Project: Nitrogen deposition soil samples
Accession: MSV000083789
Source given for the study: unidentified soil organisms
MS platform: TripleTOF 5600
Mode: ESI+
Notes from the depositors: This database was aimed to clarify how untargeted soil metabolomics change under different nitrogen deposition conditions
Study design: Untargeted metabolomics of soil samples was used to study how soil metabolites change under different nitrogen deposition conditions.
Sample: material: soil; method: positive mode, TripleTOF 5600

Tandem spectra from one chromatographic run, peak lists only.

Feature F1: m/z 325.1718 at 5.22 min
110.9753 : 108
119.0149 : 31
135.0153 : 33
195.0719 : 63
207.0638 : 30
223.1072 : 37
237.0811 : 38
289.1481 : 471
306.1951 : 50
307.1598 : 999
325.1696 : 246

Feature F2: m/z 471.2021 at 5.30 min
119.0491 : 210
167.0720 : 496
203.1064 : 370
207.0796 : 178
235.0760 : 169
235.0976 : 211
260.0948 : 222
261.0890 : 222
288.0806 : 187
291.0993 : 305
304.0727 : 288
305.0840 : 240
319.0960 : 489
336.1055 : 201
337.1024 : 732
351.1187 : 999
351.1417 : 360
369.1524 : 264

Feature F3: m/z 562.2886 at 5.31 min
86.0965 : 123
111.0452 : 47
112.0804 : 47
129.0548 : 59
155.0699 : 197
173.0817 : 382
183.1052 : 90
185.1642 : 60
201.1126 : 94
257.1647 : 47
345.1431 : 82
383.1513 : 87
411.1870 : 60
485.2109 : 49
485.2358 : 49
545.2581 : 999
545.2877 : 129
562.2877 : 359

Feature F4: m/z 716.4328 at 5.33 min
136.0725 : 201
181.0928 : 174
211.0724 : 63
261.0961 : 209
312.2328 : 534
405.2118 : 999
716.4223 : 866

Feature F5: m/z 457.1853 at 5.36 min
131.0524 : 212
137.0581 : 289
151.0411 : 556
161.0599 : 209
171.0437 : 215
195.0636 : 201
199.0306 : 232
203.0697 : 528
231.0630 : 813
263.0565 : 200
279.1254 : 344
323.0800 : 444
323.1008 : 999
327.1265 : 372
337.1200 : 227
355.1048 : 466
355.1215 : 776
421.2782 : 633

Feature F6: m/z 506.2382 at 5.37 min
131.0470 : 56
161.0576 : 46
181.1214 : 33
195.0349 : 236
205.1626 : 70
228.1897 : 37
231.0635 : 550
323.0897 : 999
323.1154 : 262
336.2466 : 134
355.1121 : 639

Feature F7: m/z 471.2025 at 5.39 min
98.9811 : 170
124.9906 : 722
159.1120 : 172
173.0241 : 179
185.0111 : 255
203.0287 : 291
215.0712 : 200
217.0857 : 201
245.0446 : 267
247.0752 : 214
259.0548 : 220
305.0839 : 357
351.0783 : 256
351.1278 : 256
425.1178 : 562
425.1427 : 735
453.1859 : 581
471.1969 : 999

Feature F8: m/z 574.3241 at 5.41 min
72.0845 : 21
353.7046 : 28
530.8223 : 34
543.8036 : 121
552.2971 : 35
552.3246 : 12
552.8293 : 70
553.3209 : 12
557.8283 : 70
560.3267 : 35
565.3204 : 141
565.7863 : 12
565.8081 : 24
565.8250 : 35
565.8484 : 47
566.3088 : 24
566.3508 : 35
574.3198 : 999

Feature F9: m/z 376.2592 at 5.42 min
57.0715 : 45
85.0654 : 9
125.0699 : 23
126.0547 : 24
191.1162 : 16
208.1450 : 16
209.1255 : 107
210.1118 : 20
218.1255 : 41
219.1109 : 28
260.1491 : 10
274.1921 : 8
275.1740 : 102
292.1990 : 116
293.1848 : 104
302.1837 : 226
358.2419 : 17
376.2564 : 999

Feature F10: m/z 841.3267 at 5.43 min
155.0739 : 37
335.0988 : 362
335.1172 : 81
376.2402 : 85
388.1868 : 116
425.1322 : 30
455.1375 : 515
455.1557 : 999
455.2281 : 63
455.2914 : 157
675.2820 : 38
795.2837 : 331
795.3146 : 392
795.3585 : 393

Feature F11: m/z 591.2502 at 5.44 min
69.0389 : 112
105.0714 : 999
119.0486 : 295
121.0649 : 129
151.0253 : 100
158.0509 : 779
185.0281 : 74
193.0430 : 100
217.9876 : 107
218.0777 : 424
229.0561 : 246
241.0528 : 84
278.1072 : 900
307.0995 : 95
338.1373 : 498
398.1685 : 395
409.1513 : 256
410.0280 : 146

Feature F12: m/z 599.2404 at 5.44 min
105.0710 : 532
144.0259 : 101
147.0821 : 66
166.0406 : 306
185.0131 : 104
204.0568 : 61
213.0677 : 88
226.0689 : 513
245.0444 : 92
257.0350 : 123
286.0953 : 777
305.0732 : 152
346.1258 : 713
365.0858 : 77
377.0915 : 192
406.1537 : 999
406.6571 : 417
425.1304 : 274

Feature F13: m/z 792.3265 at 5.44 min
105.0713 : 319
106.0747 : 93
121.0658 : 105
147.0669 : 39
267.1236 : 74
268.1268 : 59
286.0983 : 33
346.1277 : 32
387.1815 : 331
388.1836 : 999
389.1891 : 471
404.2068 : 143
405.2114 : 158
406.1546 : 59
406.2138 : 103

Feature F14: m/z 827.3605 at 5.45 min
105.0718 : 207
121.0664 : 67
260.0064 : 62
267.1222 : 41
304.0392 : 36
307.0938 : 78
321.1136 : 337
339.1291 : 61
387.1860 : 364
388.1900 : 49
409.1657 : 999
410.0795 : 42
423.1825 : 137
441.1009 : 84
441.1141 : 55
441.2016 : 41
501.1162 : 50
707.2239 : 59

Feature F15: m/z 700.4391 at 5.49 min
105.0706 : 186
121.0648 : 56
121.1002 : 32
147.0647 : 32
184.1703 : 32
196.1683 : 43
243.2097 : 61
261.2219 : 117
278.2515 : 260
279.2322 : 331
294.2460 : 33
296.2589 : 999
313.2696 : 67
314.2666 : 64
387.1757 : 137

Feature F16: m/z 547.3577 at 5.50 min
72.0832 : 526
86.0982 : 999
124.9894 : 193
181.1322 : 309
183.1146 : 218
185.1651 : 406
209.1292 : 232
213.1644 : 184
226.1517 : 276
342.2001 : 297
366.2177 : 198
410.1680 : 186
462.2765 : 370
471.1342 : 299
512.2418 : 208
538.3543 : 666
538.8282 : 320
547.3634 : 322

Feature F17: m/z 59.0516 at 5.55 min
41.0421 : 41
42.0105 : 53
43.0224 : 999
44.0309 : 81
59.0512 : 119

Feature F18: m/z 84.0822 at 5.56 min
41.0419 : 177
42.0376 : 999
43.0575 : 166
57.9352 : 33

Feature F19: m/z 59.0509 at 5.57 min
41.0393 : 69
42.0132 : 131
43.0212 : 999
44.0270 : 61
57.0351 : 43

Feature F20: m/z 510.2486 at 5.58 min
105.0719 : 423
107.0456 : 212
107.0517 : 702
115.0554 : 89
119.0436 : 90
133.0649 : 569
145.0646 : 496
147.0870 : 100
161.0600 : 105
163.0749 : 999
171.0770 : 54
171.0862 : 108
181.0914 : 444
207.1044 : 178
219.1095 : 183
251.1067 : 65
325.1421 : 298
510.2555 : 93

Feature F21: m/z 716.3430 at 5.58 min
105.0708 : 401
121.0638 : 257
121.0728 : 33
127.0399 : 51
129.0513 : 86
147.0631 : 37
163.0774 : 77
267.1231 : 260
294.2196 : 104
295.1354 : 156
330.1702 : 999
387.1803 : 994
404.2014 : 91

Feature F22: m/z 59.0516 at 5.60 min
41.0416 : 123
42.0150 : 72
43.0217 : 999
44.0295 : 53
53.0049 : 40
59.0527 : 114

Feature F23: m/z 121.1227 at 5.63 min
41.0403 : 976
43.0577 : 999
77.0392 : 31
91.0593 : 119

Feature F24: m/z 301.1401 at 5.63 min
69.0708 : 123
127.0073 : 999
228.9478 : 670
286.0740 : 749

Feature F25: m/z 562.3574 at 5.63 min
72.0818 : 182
86.0983 : 606
115.0902 : 163
155.0697 : 189
173.0833 : 366
185.1314 : 206
217.1101 : 186
227.1039 : 152
263.1043 : 328
291.0935 : 129
291.1053 : 323
323.1241 : 453
323.1378 : 182
345.1588 : 329
396.2668 : 151
427.2990 : 157
439.3328 : 159
545.2664 : 999

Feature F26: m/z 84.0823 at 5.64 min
41.0427 : 304
41.9115 : 46
42.0376 : 999
43.0582 : 171
57.9366 : 46

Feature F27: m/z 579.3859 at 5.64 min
72.0851 : 71
85.0669 : 115
86.0983 : 598
116.0696 : 180
137.0638 : 49
255.2158 : 133
340.1303 : 999
442.2030 : 526
506.3099 : 375
513.3532 : 283
562.3676 : 99
562.8534 : 99
579.3791 : 802

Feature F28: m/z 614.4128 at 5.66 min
86.0964 : 253
227.1773 : 308
240.1238 : 53
325.2142 : 122
343.1113 : 63
347.1430 : 254
353.1929 : 64
353.2145 : 576
484.2996 : 599
579.3883 : 410
597.3691 : 999

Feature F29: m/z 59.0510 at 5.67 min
41.0413 : 68
42.0144 : 129
43.0209 : 999
59.0520 : 82

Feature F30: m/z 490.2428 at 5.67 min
88.0823 : 74
121.0679 : 155
131.0512 : 188
137.0582 : 347
147.0417 : 57
161.0630 : 189
162.0654 : 80
179.0724 : 147
183.0494 : 85
193.0954 : 142
215.0691 : 469
254.1026 : 100
279.0959 : 105
307.0977 : 999
321.1084 : 155
339.1272 : 734
357.1297 : 148
441.1874 : 821

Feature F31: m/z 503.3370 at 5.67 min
105.0715 : 40
119.0814 : 57
161.0923 : 33
173.1329 : 52
187.1461 : 93
189.1700 : 54
223.1644 : 39
233.1387 : 30
233.1537 : 89
251.1628 : 31
349.2528 : 37
385.2708 : 26
439.3162 : 130
457.3303 : 265
457.3548 : 98
467.3207 : 42
485.3340 : 179
503.3311 : 999

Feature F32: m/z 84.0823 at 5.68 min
41.0422 : 228
42.0368 : 999
43.0573 : 153
57.9345 : 38

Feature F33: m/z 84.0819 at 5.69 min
41.0421 : 331
41.0519 : 57
42.0371 : 999
43.0574 : 179

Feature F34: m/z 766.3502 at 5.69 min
69.0368 : 763
155.0691 : 893
155.0847 : 143
161.0681 : 218
173.0818 : 151
193.0878 : 159
215.0895 : 884
259.1220 : 277
301.1348 : 398
327.1539 : 156
345.1479 : 640
387.1754 : 339
473.1836 : 999
720.3369 : 154
749.3223 : 628

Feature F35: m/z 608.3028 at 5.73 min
85.0667 : 65
151.0472 : 47
153.0571 : 47
177.0520 : 51
203.0659 : 236
231.0533 : 58
274.2733 : 999
295.0952 : 66
323.0854 : 207
323.1075 : 92
335.1338 : 140
337.1158 : 117
341.1005 : 447
355.1202 : 434
373.1337 : 665
427.1921 : 106
439.1770 : 134
457.1880 : 546

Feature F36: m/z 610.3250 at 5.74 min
137.0559 : 79
161.0585 : 81
163.0803 : 119
177.0545 : 90
193.0842 : 286
233.0791 : 114
266.9949 : 153
274.2758 : 999
279.1040 : 119
281.0500 : 195
307.0948 : 321
317.1458 : 432
325.1094 : 176
339.1214 : 255
339.1363 : 90
355.0668 : 317
357.1555 : 92
441.1810 : 259

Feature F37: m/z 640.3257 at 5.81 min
84.0468 : 63
85.0637 : 64
111.0787 : 145
114.1252 : 92
183.0663 : 280
201.1656 : 147
207.0638 : 149
223.0954 : 206
225.0696 : 103
274.2763 : 999
309.1349 : 61
317.1423 : 920
337.0970 : 190
354.2642 : 195
439.1660 : 144
471.1860 : 224
591.2664 : 168
623.4285 : 258

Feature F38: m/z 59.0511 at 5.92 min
41.0444 : 54
42.0139 : 113
43.0213 : 999
44.0302 : 77
59.0508 : 164

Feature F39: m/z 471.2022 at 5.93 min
59.0519 : 32
105.0700 : 43
131.0474 : 48
133.0655 : 58
147.1183 : 30
149.1382 : 31
161.0587 : 999
163.0372 : 213
177.0544 : 55
191.0427 : 35
219.1020 : 215
237.1163 : 135
327.0821 : 53
339.0821 : 412
395.1219 : 33
395.1501 : 772
453.3189 : 35
453.3490 : 71

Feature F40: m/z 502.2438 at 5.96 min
119.0854 : 61
137.0611 : 313
161.0607 : 243
199.0762 : 134
231.0826 : 97
232.0887 : 70
235.1301 : 110
248.0837 : 73
259.0791 : 177
260.0792 : 140
263.1029 : 104
276.0769 : 170
291.1030 : 999
323.1292 : 839
351.1028 : 58
351.1275 : 197
383.1478 : 165
425.1949 : 121

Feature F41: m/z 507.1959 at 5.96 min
119.0869 : 57
124.1190 : 58
137.0596 : 352
161.0608 : 349
184.0502 : 248
203.0842 : 149
231.0845 : 358
248.0833 : 247
260.0858 : 211
263.1050 : 233
290.1039 : 45
291.1013 : 999
308.1111 : 92
323.1304 : 940
327.1178 : 189
327.1424 : 142
345.1092 : 170
447.1696 : 111

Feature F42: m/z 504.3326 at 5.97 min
90.0931 : 141
105.0679 : 34
119.0792 : 36
119.0881 : 36
133.0638 : 58
137.0615 : 39
145.1051 : 100
147.1137 : 61
161.1315 : 327
202.0677 : 106
214.0999 : 73
255.2100 : 239
273.2206 : 999
357.2802 : 31

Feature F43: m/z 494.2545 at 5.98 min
80.0502 : 999
119.0854 : 427
135.0798 : 94
281.1339 : 35
415.2114 : 186

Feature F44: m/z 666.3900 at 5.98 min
80.0506 : 630
107.0849 : 33
111.0442 : 45
119.0838 : 767
135.0812 : 248
159.1092 : 81
169.1030 : 84
199.0842 : 121
415.2039 : 999
415.2289 : 349
432.2455 : 223
437.1781 : 90
437.2070 : 134
438.1917 : 336

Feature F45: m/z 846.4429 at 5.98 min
119.0857 : 244
135.0808 : 84
281.1385 : 107
415.2099 : 999
432.2369 : 240

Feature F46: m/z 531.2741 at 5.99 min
119.0863 : 999
133.0651 : 130
263.1291 : 91
397.2031 : 65
411.1765 : 42
531.2747 : 175

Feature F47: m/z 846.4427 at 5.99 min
119.0860 : 269
135.0813 : 115
281.1395 : 160
295.1176 : 38
397.2019 : 42
415.2107 : 999
416.2211 : 43
432.2381 : 269

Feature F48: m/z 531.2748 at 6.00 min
91.0557 : 38
119.0869 : 999
133.0658 : 147
135.0821 : 31
263.1276 : 105
397.1995 : 36
411.1813 : 35
531.2737 : 162

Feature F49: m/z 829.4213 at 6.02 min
119.0857 : 671
133.0642 : 55
135.0798 : 104
263.1279 : 84
281.1363 : 85
307.1232 : 52
397.1980 : 80
411.1790 : 54
415.2106 : 705
516.1513 : 62
531.2722 : 999
766.4382 : 32

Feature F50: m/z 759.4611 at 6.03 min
119.0858 : 522
135.0781 : 154
219.1772 : 63
275.2024 : 53
281.0528 : 53
292.2278 : 118
292.2437 : 54
295.1156 : 91
311.1166 : 56
328.2452 : 77
344.2457 : 98
345.1533 : 364
345.1665 : 59
345.2567 : 59
415.2137 : 999
416.2195 : 108
432.2337 : 264
437.2009 : 465

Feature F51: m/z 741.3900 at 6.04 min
119.0836 : 50
135.0796 : 14
281.1430 : 41
292.2221 : 54
293.2162 : 19
309.1767 : 34
310.2339 : 49
311.2074 : 26
327.1857 : 280
415.2115 : 201
432.2310 : 15
437.1893 : 289
453.1688 : 331
607.3363 : 24
695.3330 : 19
695.3509 : 25
695.3653 : 41
741.3838 : 999

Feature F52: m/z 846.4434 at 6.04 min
119.0865 : 247
135.0816 : 74
281.1400 : 94
415.2120 : 999
432.2386 : 249

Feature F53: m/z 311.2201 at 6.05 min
67.0579 : 21
77.0411 : 23
81.0371 : 35
105.0700 : 13
121.0617 : 72
123.0802 : 15
149.0886 : 48
151.1054 : 64
275.1727 : 163
293.1920 : 157
293.2239 : 45
293.2348 : 67
294.2178 : 336
311.2163 : 999

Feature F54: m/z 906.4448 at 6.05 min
119.0863 : 167
135.0790 : 62
145.0664 : 52
281.1369 : 108
325.1326 : 35
415.2136 : 999
416.2069 : 44
432.2388 : 284
474.2760 : 37
492.2347 : 478
492.3029 : 85
906.4525 : 142

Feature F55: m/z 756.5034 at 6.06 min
109.1033 : 38
119.0851 : 210
142.1242 : 39
306.2631 : 72
306.2760 : 115
307.2615 : 388
324.2890 : 999
327.0932 : 111
342.2964 : 61
384.1552 : 144
415.2123 : 367
437.2006 : 51
443.2820 : 103
470.1429 : 80
693.3771 : 86
710.3488 : 185

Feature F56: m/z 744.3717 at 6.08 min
119.0868 : 238
135.0795 : 66
147.0632 : 30
281.1377 : 70
397.2031 : 49
415.2103 : 999
417.2192 : 31
432.2364 : 214

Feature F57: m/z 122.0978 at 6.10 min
41.0430 : 161
44.0610 : 60
51.0218 : 55
53.0451 : 128
65.0376 : 62
65.0414 : 23
67.0440 : 46
77.0385 : 459
79.0552 : 465
81.0717 : 38
91.0405 : 40
91.0537 : 80
104.0510 : 29
106.0658 : 589
107.0725 : 137
120.0768 : 138
122.0947 : 999

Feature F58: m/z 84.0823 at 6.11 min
41.0430 : 246
42.0377 : 999
43.0582 : 207
57.9406 : 31

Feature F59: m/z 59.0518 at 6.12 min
41.0438 : 34
42.0142 : 122
43.0217 : 999
44.0286 : 50
53.0049 : 42

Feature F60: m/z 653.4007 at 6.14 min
167.1179 : 316
195.1142 : 474
209.1269 : 354
266.1808 : 133
294.1847 : 999
322.2203 : 293
338.2732 : 851
342.1928 : 151
393.2662 : 863
407.2661 : 330
437.1921 : 171
437.2154 : 256
449.1515 : 231
478.3323 : 238
506.3425 : 611
617.4127 : 270
653.3947 : 522
